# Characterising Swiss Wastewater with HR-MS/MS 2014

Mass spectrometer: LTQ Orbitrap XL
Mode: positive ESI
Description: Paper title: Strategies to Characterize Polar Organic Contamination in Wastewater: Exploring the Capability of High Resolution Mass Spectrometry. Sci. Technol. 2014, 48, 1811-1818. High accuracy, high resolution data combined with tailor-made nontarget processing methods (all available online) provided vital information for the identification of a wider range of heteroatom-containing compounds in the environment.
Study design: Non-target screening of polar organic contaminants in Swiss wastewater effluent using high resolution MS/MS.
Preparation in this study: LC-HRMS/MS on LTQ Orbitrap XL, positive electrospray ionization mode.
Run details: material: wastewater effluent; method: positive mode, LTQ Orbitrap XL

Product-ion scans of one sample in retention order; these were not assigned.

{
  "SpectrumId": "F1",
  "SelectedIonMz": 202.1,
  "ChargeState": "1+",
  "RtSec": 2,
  "Mz": [124.0,132.0,145.8,160.1,174.0,184.0,184.9],
  "abundance": [12,5,100,2,10,2,12]
}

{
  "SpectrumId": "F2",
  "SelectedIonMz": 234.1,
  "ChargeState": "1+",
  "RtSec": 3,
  "Mz": [119.1,120.0,133.2,146.1,147.9,158.1,160.0,162.1,167.0,172.0,174.0,174.9,176.0,186.1,188.1,200.1,202.0,205.1,206.1,216.0,217.0,219.0],
  "abundance": [11,14,5,56,100,12,72,7,7,11,11,39,17,6,29,5,24,6,81,19,87,5]
}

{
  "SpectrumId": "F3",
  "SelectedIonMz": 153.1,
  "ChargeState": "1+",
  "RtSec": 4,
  "Mz": [70.0,83.9,84.5,96.0,99.1,120.9,125.0,134.9,139.0,153.0],
  "abundance": [3,33,2,3,5,53,14,100,7,6]
}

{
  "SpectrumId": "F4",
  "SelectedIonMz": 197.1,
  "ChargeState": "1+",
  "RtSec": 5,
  "Mz": [72.0,88.1,97.0,111.0,125.0,126.0,127.9,135.0,138.8,140.1,141.9,153.1,153.9,156.0,162.9,164.8,166.8,171.2,180.9,182.1],
  "abundance": [100,3,3,4,2,3,54,47,3,2,2,4,2,3,8,2,26,3,28,4]
}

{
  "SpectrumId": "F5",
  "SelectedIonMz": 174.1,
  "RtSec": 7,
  "Mz": [79.0,117.9,129.9,131.4,132.0,140.9,141.8,145.0,145.9,157.0,157.9,158.9,159.9],
  "abundance": [5,9,7,5,100,5,68,13,14,14,2,27,8]
}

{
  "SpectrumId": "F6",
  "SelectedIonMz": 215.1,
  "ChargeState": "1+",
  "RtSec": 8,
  "Mz": [72.0,101.9,103.0,105.9,107.9,115.0,130.9,141.0,145.1,151.0,158.0,158.9,171.0,183.0,185.9,187.0,197.1,198.0],
  "abundance": [5,7,5,48,3,4,7,2,4,100,3,6,10,13,24,57,4,4]
}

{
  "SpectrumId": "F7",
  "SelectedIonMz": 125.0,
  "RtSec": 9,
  "Mz": [92.9,106.9,108.0,125.0],
  "abundance": [16,100,15,14]
}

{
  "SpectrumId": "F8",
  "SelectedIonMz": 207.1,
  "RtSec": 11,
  "Mz": [72.0,88.9,101.1,133.1,144.9,151.0,160.9,161.9,164.9,174.8,179.0,189.0,189.8],
  "abundance": [25,36,5,57,35,100,6,2,30,22,5,10,32]
}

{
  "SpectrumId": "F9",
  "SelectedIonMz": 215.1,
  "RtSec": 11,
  "Mz": [72.0,83.8,85.0,92.0,101.9,103.0,105.9,107.1,114.9,130.9,150.9,158.0,158.9,170.8,172.0,178.9,182.9,185.0,186.0,186.9,197.0,198.2],
  "abundance": [3,7,3,5,7,9,75,3,4,8,100,7,8,7,3,7,7,4,24,85,18,3]
}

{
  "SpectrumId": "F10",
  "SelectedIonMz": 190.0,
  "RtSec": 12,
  "Mz": [109.9,131.0,134.1,144.0,145.0,146.8,147.8,154.9,157.7,158.3,161.9,172.2,172.9,176.0],
  "abundance": [4,7,6,5,4,9,48,2,2,2,13,13,100,2]
}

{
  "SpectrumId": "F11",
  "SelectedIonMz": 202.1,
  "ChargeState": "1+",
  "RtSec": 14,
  "Mz": [123.9,131.9,138.0,145.9,174.0,184.2,184.9],
  "abundance": [12,5,4,100,9,2,12]
}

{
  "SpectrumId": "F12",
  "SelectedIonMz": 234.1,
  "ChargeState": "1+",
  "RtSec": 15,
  "Mz": [91.0,98.9,118.8,120.0,142.0,145.0,145.9,146.9,147.9,149.2,160.0,174.2,175.1,176.0,186.2,187.1,188.1,201.9,205.2,206.0,216.0,216.9],
  "abundance": [2,6,4,11,8,6,66,8,100,5,44,5,40,28,6,4,45,10,4,68,17,81]
}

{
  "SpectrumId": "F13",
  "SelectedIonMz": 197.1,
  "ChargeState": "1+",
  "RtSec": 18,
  "Mz": [71.9,100.0,124.0,125.0,127.1,127.9,134.4,135.0,139.0,142.0,152.9,155.1,160.7,163.0,166.9,167.8,171.0,180.9,182.1],
  "abundance": [100,4,2,2,5,61,2,53,8,9,4,6,2,7,29,4,12,38,5]
}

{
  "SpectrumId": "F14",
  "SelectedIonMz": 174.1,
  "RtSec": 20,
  "Mz": [95.9,118.0,128.0,129.9,131.9,140.9,141.9,145.0,146.0,156.1,157.1,157.8,158.9,159.7],
  "abundance": [4,11,2,11,100,6,86,7,13,3,20,7,16,7]
}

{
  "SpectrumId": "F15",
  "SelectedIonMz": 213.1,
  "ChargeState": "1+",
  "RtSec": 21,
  "Mz": [71.9,84.0,102.0,102.9,105.9,107.1,114.8,130.8,140.3,145.0,151.0,167.0,183.0,186.0,187.0,197.0,197.9],
  "abundance": [8,3,5,4,61,4,3,10,2,3,100,2,7,32,66,3,7]
}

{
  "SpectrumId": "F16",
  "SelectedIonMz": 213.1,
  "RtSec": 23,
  "Mz": [71.9,77.9,88.0,114.2,123.0,140.9,153.0,154.0,157.1,163.0,164.1,166.8,169.0,169.9,171.0,181.0,182.1,185.1,186.1,194.4,195.1,195.8],
  "abundance": [100,41,62,4,6,5,16,4,4,10,14,5,4,13,60,44,6,13,6,20,45,9]
}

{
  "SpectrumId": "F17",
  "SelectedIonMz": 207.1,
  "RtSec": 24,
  "Mz": [72.0,88.9,101.0,119.0,129.0,132.9,145.1,147.0,150.9,160.9,165.0,173.9,174.9,177.1,179.1,188.9,189.9],
  "abundance": [25,33,3,3,4,62,33,3,100,17,23,5,25,2,3,15,32]
}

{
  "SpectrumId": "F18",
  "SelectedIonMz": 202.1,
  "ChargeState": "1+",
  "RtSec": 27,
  "Mz": [124.0,131.9,138.1,145.9,166.1,169.9,174.0,184.9],
  "abundance": [13,9,5,100,2,5,7,13]
}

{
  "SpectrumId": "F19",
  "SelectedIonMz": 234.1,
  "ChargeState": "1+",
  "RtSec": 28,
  "Mz": [119.1,119.9,129.0,146.0,147.9,159.9,172.2,173.9,175.1,176.1,176.9,186.1,188.0,188.9,190.0,192.0,193.1,202.0,204.2,206.0,216.0,216.9],
  "abundance": [25,14,4,56,100,84,5,7,56,39,9,6,83,4,4,6,9,9,8,95,32,53]
}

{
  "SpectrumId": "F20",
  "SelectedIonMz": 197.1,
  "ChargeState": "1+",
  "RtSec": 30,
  "Mz": [71.9,74.1,83.0,100.0,105.0,106.9,109.1,110.9,126.0,127.9,135.0,137.1,140.9,153.0,155.0,156.0,156.7,163.0,166.9,170.9,181.0,182.0],
  "abundance": [100,11,3,3,4,5,3,12,5,60,52,3,2,4,3,20,7,2,25,3,50,3]
}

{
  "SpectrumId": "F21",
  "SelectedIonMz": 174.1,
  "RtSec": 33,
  "Mz": [118.0,127.8,130.0,131.2,131.9,141.0,141.8,144.9,145.9,155.9,157.1,157.9,158.9,159.9],
  "abundance": [19,3,5,2,100,11,77,15,19,5,14,5,33,6]
}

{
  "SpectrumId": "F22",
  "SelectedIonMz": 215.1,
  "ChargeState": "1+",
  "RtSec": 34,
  "Mz": [72.0,76.0,82.0,102.0,102.9,105.9,106.8,108.1,114.9,131.0,150.9,157.9,158.9,168.9,170.1,172.9,181.7,183.0,185.9,187.0,197.0,198.0],
  "abundance": [7,3,3,8,6,87,9,12,9,9,100,5,3,5,3,3,3,13,42,97,23,3]
}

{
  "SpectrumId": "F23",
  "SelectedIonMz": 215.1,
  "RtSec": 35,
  "Mz": [72.0,74.0,83.0,89.0,101.9,102.9,105.9,107.1,114.7,130.9,131.9,151.0,153.2,154.8,158.9,169.0,170.9,182.9,186.0,187.0,197.0,198.0],
  "abundance": [12,4,4,2,9,5,66,4,9,6,3,100,3,2,6,7,3,10,12,58,10,2]
}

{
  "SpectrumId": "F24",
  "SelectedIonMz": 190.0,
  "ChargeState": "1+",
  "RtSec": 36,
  "Mz": [120.0,129.9,130.9,134.0,143.9,144.9,147.8,155.1,157.8,162.0,172.0,172.8],
  "abundance": [5,2,2,9,5,2,44,5,3,12,4,100]
}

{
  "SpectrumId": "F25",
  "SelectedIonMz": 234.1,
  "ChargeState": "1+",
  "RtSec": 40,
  "Mz": [99.0,119.0,120.0,126.0,146.1,147.9,155.9,159.0,160.0,172.1,174.0,175.0,176.0,177.9,188.0,193.1,194.2,202.0,205.1,206.1,216.0,217.0],
  "abundance": [6,21,20,84,76,100,6,8,43,6,4,46,30,5,68,12,6,5,5,75,23,67]
}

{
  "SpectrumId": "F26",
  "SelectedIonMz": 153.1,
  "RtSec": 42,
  "Mz": [70.0,83.9,96.9,107.3,120.8,125.0,134.9],
  "abundance": [5,91,5,12,16,17,100]
}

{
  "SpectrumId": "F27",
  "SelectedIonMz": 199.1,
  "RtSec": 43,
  "Mz": [71.9,84.9,89.0,100.0,104.9,114.9,121.7,127.9,129.2,134.9,139.0,140.0,152.9,156.0,156.8,163.0,166.8,169.1,171.0,178.9,180.9,182.0],
  "abundance": [100,7,3,4,2,3,2,78,5,48,12,4,7,12,6,9,12,3,11,3,59,8]
}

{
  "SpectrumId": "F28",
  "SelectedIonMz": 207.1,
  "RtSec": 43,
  "Mz": [72.0,88.9,101.0,106.9,115.9,126.9,132.9,135.1,138.9,144.0,144.9,150.9,160.9,161.8,165.0,174.0,174.9,178.8,189.0,190.0,198.1],
  "abundance": [48,44,4,3,3,8,87,7,5,3,52,100,26,3,24,8,36,4,23,22,4]
}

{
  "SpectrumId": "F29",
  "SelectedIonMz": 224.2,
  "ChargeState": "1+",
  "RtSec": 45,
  "Mz": [98.0,124.1,125.1,126.0,127.1,137.8,140.2,141.9,148.0,158.1,163.1,166.1,170.0,180.0,183.1,184.0,207.9,209.0],
  "abundance": [4,4,2,6,18,5,3,13,4,4,4,19,100,3,7,69,100,11]
}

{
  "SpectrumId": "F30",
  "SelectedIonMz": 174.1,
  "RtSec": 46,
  "Mz": [78.9,103.0,117.9,131.0,131.9,138.0,142.0,145.0,146.1,156.0,156.9,159.0],
  "abundance": [5,3,12,11,100,8,21,18,23,9,42,8]
}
